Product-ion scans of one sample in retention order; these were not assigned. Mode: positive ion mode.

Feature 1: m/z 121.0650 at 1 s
93.070;100 | 121.065;61 | 91.055;28 | 81.045;12 | 105.070;9 |
95.050;8 | 103.055;4 | 79.055;3

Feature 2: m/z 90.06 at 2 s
88.005;100 | 87.005;96 | 77.999;18 | 84.946;6 | 79.019;4 |
78.999;3

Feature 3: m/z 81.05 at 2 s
79.055;100 | 79.019;11

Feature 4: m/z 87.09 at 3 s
87.092;100 | 85.007;11 | 77.999;2

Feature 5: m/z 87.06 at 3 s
85.008;100 | 78.000;8 | 81.925;7

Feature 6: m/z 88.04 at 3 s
88.040;100 | 86.007;67 | 85.007;22 | 77.002;17

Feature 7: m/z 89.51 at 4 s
87.005;100 | 77.999;31

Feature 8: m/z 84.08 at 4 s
84.064;100 | 84.056;95 | 84.045;27 | 83.976;5 | 83.931;4

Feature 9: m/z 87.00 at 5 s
85.007;100 | 77.999;51 | 76.002;11

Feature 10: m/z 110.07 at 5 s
87.005;100 | 110.072;52 | 85.007;48 | 77.999;22 | 105.004;9 |
96.010;7 | 94.013;5 | 100.025;5 | 90.948;5 | 82.053;5 |
76.002;4

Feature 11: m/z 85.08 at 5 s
84.960;100 | 85.040;85 | 85.077;80 | 85.066;11

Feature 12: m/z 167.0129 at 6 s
84.960;100 | 149.023;17 | 102.971;11 | 140.975;7 | 125.987;6 |
118.943;3 | 143.997;3 | 143.967;2 | 125.965;2

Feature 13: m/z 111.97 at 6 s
89.003;100 | 98.008;35 | 88.953;33 | 111.969;17 | 88.005;9 |
79.997;5 | 106.963;3 | 97.010;2

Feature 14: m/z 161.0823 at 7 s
161.082;100 | 120.056;68 | 93.045;37 | 121.064;17 | 96.045;14 |
95.061;13 | 119.061;13 | 134.071;11 | 79.030;7 | 111.056;7 |
108.056;5 | 92.050;5 | 133.065;4 | 107.061;4 | 117.070;2 |
137.058;2 | 146.059;2

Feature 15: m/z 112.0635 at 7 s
112.064;100 | 83.061;26 | 100.038;4 | 84.101;3

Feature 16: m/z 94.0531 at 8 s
94.053;100 | 79.055;2

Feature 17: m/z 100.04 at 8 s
85.040;100 | 100.040;17 | 83.086;15 | 82.074;12

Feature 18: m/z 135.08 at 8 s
107.086;100 | 135.080;79 | 107.050;39 | 93.045;29 | 94.053;26 |
79.055;26 | 95.050;19 | 93.070;15 | 91.055;9 | 105.070;6 |
119.086;6 | 117.070;3

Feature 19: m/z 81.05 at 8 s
79.055;100

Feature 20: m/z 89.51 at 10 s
87.005;100 | 77.999;17 | 75.497;3 | 87.506;2

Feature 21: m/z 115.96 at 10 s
75.027;100 | 93.037;66 | 92.949;61 | 115.964;56

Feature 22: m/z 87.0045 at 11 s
87.005;100 | 77.999;20 | 85.007;18

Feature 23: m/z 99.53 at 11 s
88.005;100 | 97.010;42 | 81.070;12 | 80.946;8 | 87.005;6 |
86.004;4

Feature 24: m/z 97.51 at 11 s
86.007;100 | 90.948;35 | 77.002;24 | 95.012;9 | 88.953;7 |
79.950;7 | 79.055;3 | 78.950;2

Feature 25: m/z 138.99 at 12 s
115.970;100 | 138.986;69 | 79.949;24 | 116.972;15 | 97.960;12 |
121.029;10 | 114.971;3 | 93.071;3

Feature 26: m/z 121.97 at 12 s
116.966;100 | 80.946;79 | 98.956;21

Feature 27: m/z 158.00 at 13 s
125.003;100 | 106.992;98 | 97.008;26 | 78.998;12 | 111.969;7 |
158.003;5 | 102.092;4 | 113.964;4

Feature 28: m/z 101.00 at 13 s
83.050;100 | 89.003;57 | 98.008;17 | 90.001;10 | 82.942;5 |
99.006;3 | 79.997;2

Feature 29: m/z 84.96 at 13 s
84.960;100 | 85.029;13 | 85.065;10 | 85.052;2

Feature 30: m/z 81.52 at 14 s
79.019;100 | 79.055;90

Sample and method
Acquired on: Q Exactive
Dose: 1 uM
Run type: standard
Method: Q Exactive
Material: mixture of 137 standard compounds
Data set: 137 Standarts QE No Background
MassIVE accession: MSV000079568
